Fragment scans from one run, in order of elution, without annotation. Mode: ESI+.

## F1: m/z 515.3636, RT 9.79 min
85.0464 = 388
97.0758 = 647
195.2175 = 388
217.1077 = 351
256.2607 = 444
284.1429 = 388
369.2116 = 388
458.3326 = 518
469.2924 = 999
475.0435 = 388
490.8582 = 407
510.0632 = 536
513.1777 = 647
513.3919 = 629

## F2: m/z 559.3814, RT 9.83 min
124.0867 = 167
203.1303 = 98
311.2875 = 123
371.1748 = 98
376.8342 = 126
425.0192 = 84
458.2939 = 87
499.4488 = 73
519.2568 = 137
530.8270 = 89
543.3917 = 78
556.3795 = 84
557.3591 = 142
559.3820 = 999

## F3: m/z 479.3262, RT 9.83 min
90.9744 = 145
98.9842 = 999
101.0711 = 104
124.9364 = 285
209.0937 = 99
267.1682 = 136
297.7987 = 127
311.1363 = 136
343.0948 = 86
387.8886 = 104
435.3399 = 118
449.2675 = 131
476.4508 = 122
477.2944 = 81

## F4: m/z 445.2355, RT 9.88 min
90.9752 = 73
141.0606 = 60
285.7026 = 68
343.1935 = 70
353.3936 = 70
381.2894 = 60
388.1240 = 76
399.2300 = 146
400.2596 = 76
415.2614 = 62
442.4092 = 70
443.2880 = 233
443.3328 = 447
445.2386 = 999

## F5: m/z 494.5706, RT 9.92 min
98.9816 = 22
107.0832 = 11
242.2880 = 19
274.8015 = 12
406.3593 = 12
449.1970 = 11
454.3360 = 19
457.3436 = 13
465.4409 = 17
465.7838 = 11
491.7945 = 12
491.9167 = 16
492.5548 = 48
494.5670 = 999

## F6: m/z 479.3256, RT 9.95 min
98.9845 = 84
101.0694 = 36
233.0243 = 24
258.0105 = 44
311.1256 = 43
415.0241 = 33
475.4870 = 19
477.8138 = 20
479.3243 = 999

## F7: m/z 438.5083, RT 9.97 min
98.9836 = 708
99.9919 = 36
104.0083 = 34
116.9958 = 49
135.1141 = 31
177.1649 = 45
226.9516 = 31
270.3073 = 36
319.1857 = 46
353.6542 = 49
399.9836 = 45
402.0205 = 40
436.1373 = 40
438.5030 = 999

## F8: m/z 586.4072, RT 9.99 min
153.1017 = 52
156.1019 = 55
170.0316 = 77
177.1640 = 75
186.1229 = 75
233.1905 = 55
362.2545 = 55
479.3299 = 55
520.0012 = 73
527.1539 = 55
583.2452 = 59
584.5370 = 59
584.8939 = 73
586.4048 = 999

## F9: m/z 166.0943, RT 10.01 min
83.0029 = 34
107.0612 = 39
123.0705 = 42
124.0858 = 708
125.0739 = 70
148.0851 = 75
149.0086 = 29
166.0975 = 999

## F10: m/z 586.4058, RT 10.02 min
152.0837 = 96
248.9889 = 57
255.2273 = 46
305.1147 = 50
308.3050 = 60
374.9576 = 69
445.2240 = 50
452.0016 = 50
475.9892 = 53
567.3448 = 48
583.5610 = 46
584.5259 = 46
584.5828 = 103
586.4079 = 999

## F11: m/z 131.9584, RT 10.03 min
86.0963 = 55
97.1240 = 60
104.9564 = 80
121.9444 = 110
121.9655 = 999

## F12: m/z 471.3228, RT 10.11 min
87.9733 = 77
239.0786 = 54
267.2793 = 69
348.0831 = 63
382.9674 = 49
422.9872 = 66
428.0123 = 77
468.4955 = 83
468.5463 = 115
469.3138 = 80
469.3323 = 92
469.5345 = 112
469.7267 = 92
471.3295 = 999

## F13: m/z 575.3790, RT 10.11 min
104.9907 = 79
158.9724 = 179
190.9846 = 86
275.0231 = 73
279.1250 = 66
319.0014 = 106
339.1543 = 66
437.1868 = 152
471.3373 = 89
572.4155 = 116
573.3561 = 225
573.4261 = 132
573.4786 = 79
575.3759 = 999

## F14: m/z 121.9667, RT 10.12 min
110.9434 = 17
121.9659 = 999

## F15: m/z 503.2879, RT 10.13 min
168.0319 = 43
241.1014 = 67
265.1398 = 80
267.0781 = 67
306.8835 = 88
315.0355 = 51
399.2237 = 51
437.1857 = 91
445.6733 = 67
457.2715 = 64
458.2727 = 67
501.3436 = 176
501.3694 = 176
503.2825 = 999

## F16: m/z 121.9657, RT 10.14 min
98.4948 = 25
121.9657 = 999

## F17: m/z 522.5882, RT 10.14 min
87.0428 = 298
188.9895 = 298
221.1401 = 467
227.1161 = 467
227.2013 = 597
309.2820 = 363
312.9480 = 298
385.1844 = 285
461.0471 = 467
479.3257 = 999
479.8584 = 298
501.3169 = 350
520.5834 = 480
520.6220 = 506

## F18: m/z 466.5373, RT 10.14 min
124.9287 = 20
224.1470 = 21
226.9418 = 34
227.2377 = 20
255.2212 = 21
269.9944 = 16
378.8298 = 17
415.2182 = 21
448.3448 = 16
464.4797 = 16
466.5375 = 999

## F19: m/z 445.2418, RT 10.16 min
154.9303 = 51
282.1234 = 56
299.1526 = 39
341.1943 = 54
369.2148 = 39
399.2253 = 69
399.2509 = 59
443.2963 = 358
443.3334 = 304
445.2415 = 999

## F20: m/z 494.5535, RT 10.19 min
98.9836 = 704
107.9688 = 307
158.9661 = 999
186.1201 = 320
232.7760 = 372
242.2805 = 538
270.0632 = 307
407.9622 = 359
438.3413 = 666
452.9805 = 474
453.3303 = 397
482.8469 = 346
492.5469 = 897
492.8204 = 359

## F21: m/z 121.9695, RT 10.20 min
80.9381 = 843
100.9507 = 999

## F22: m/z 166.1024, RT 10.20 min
123.0953 = 64
124.0872 = 999
125.0375 = 45
125.0764 = 150
126.0728 = 43
148.0818 = 47

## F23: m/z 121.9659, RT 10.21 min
98.9506 = 27
121.9652 = 999

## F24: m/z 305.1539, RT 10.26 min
91.0510 = 51
168.0411 = 43
169.0305 = 41
170.0402 = 49
172.9933 = 45
259.0002 = 45
261.9088 = 47
287.1356 = 37
303.1425 = 51
305.1557 = 999

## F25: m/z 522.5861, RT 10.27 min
180.9916 = 390
230.0551 = 440
327.1898 = 423
352.9393 = 423
438.5078 = 491
454.9683 = 491
471.1128 = 390
479.3310 = 999
480.2873 = 728
480.3191 = 914
490.2816 = 440
520.3372 = 491
520.5664 = 779
520.9635 = 660

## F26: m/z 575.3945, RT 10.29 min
98.0580 = 288
195.1222 = 248
413.2466 = 208
438.8728 = 240
505.3519 = 192
527.3549 = 192
528.3486 = 192
538.8287 = 232
557.5357 = 200
572.0262 = 176
572.4316 = 375
573.3684 = 999
573.4285 = 535
573.4690 = 336

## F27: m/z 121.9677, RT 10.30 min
80.9394 = 18
99.9632 = 27
103.9572 = 14
121.9657 = 999

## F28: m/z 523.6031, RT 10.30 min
162.0548 = 147
215.1462 = 191
227.2047 = 142
270.3033 = 108
311.9297 = 118
331.1825 = 127
437.0736 = 181
453.0552 = 113
453.1845 = 166
456.8737 = 127
456.9755 = 108
479.3275 = 333
520.5854 = 211
523.6039 = 999

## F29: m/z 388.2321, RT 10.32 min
152.9943 = 399
162.9966 = 253
304.9759 = 346
305.1626 = 253
321.1599 = 333
322.0443 = 240
324.1019 = 226
341.1972 = 999
386.2615 = 599

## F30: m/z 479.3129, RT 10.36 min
98.9850 = 238
116.9935 = 999
122.9364 = 313
177.1241 = 596
183.1217 = 328
250.2527 = 268
311.1344 = 984
312.1371 = 328
339.1592 = 298
436.4016 = 403
436.4897 = 283
468.1986 = 328
476.3001 = 403
477.3608 = 253

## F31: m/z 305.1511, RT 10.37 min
156.9654 = 53
168.0376 = 150
190.0170 = 143
212.2371 = 143
303.1479 = 203
303.2828 = 97
305.1550 = 999

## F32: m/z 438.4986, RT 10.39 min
98.9849 = 229
101.0698 = 26
133.0970 = 40
147.0131 = 26
187.0004 = 28
211.0406 = 29
222.9819 = 26
268.1711 = 28
369.2990 = 28
379.2058 = 29
393.3217 = 30
419.4595 = 30
436.4782 = 29
438.5040 = 999

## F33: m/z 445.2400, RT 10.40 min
147.0120 = 63
187.0355 = 54
299.1376 = 54
341.1918 = 56
380.9962 = 47
385.1303 = 47
399.2375 = 210
442.3692 = 52
442.7215 = 74
442.9875 = 50
443.2729 = 74
443.3110 = 196
443.3646 = 88
445.2404 = 999

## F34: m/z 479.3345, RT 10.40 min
98.9856 = 372
124.9365 = 686
229.2682 = 392
239.2741 = 470
270.3208 = 509
311.1359 = 999
439.3228 = 313
458.9948 = 411
463.4662 = 372
476.2437 = 333
476.3986 = 470

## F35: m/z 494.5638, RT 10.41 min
98.9836 = 24
113.1349 = 15
208.8883 = 15
242.2854 = 30
247.0499 = 11
270.3175 = 11
326.8164 = 10
332.9735 = 12
448.2928 = 15
475.0854 = 11
489.7547 = 13
492.2971 = 11
492.5530 = 16
494.5657 = 999

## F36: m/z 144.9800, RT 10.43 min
121.9655 = 999
131.9619 = 166
144.9818 = 263

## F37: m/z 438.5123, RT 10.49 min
89.0579 = 173
90.9779 = 107
98.9856 = 999
100.9885 = 200
147.0145 = 153
214.2596 = 260
267.1403 = 207
301.0132 = 180
327.2252 = 187
391.0297 = 147
393.9672 = 113
423.8715 = 140
436.4989 = 166
436.5206 = 207

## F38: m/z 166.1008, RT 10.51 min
83.0677 = 83
84.0452 = 107
123.0790 = 69
124.0849 = 999
125.0662 = 83
125.0917 = 104
126.0788 = 127
148.0857 = 360
149.0856 = 173

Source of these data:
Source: Homo sapiens
Mass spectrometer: maXis
Study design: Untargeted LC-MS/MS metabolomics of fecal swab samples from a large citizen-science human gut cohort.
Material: feces
Clinical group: unhealthy (not otherwise specified)
Extract: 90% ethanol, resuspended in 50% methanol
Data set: AmericanGut3K dataset
Tags: Fecal
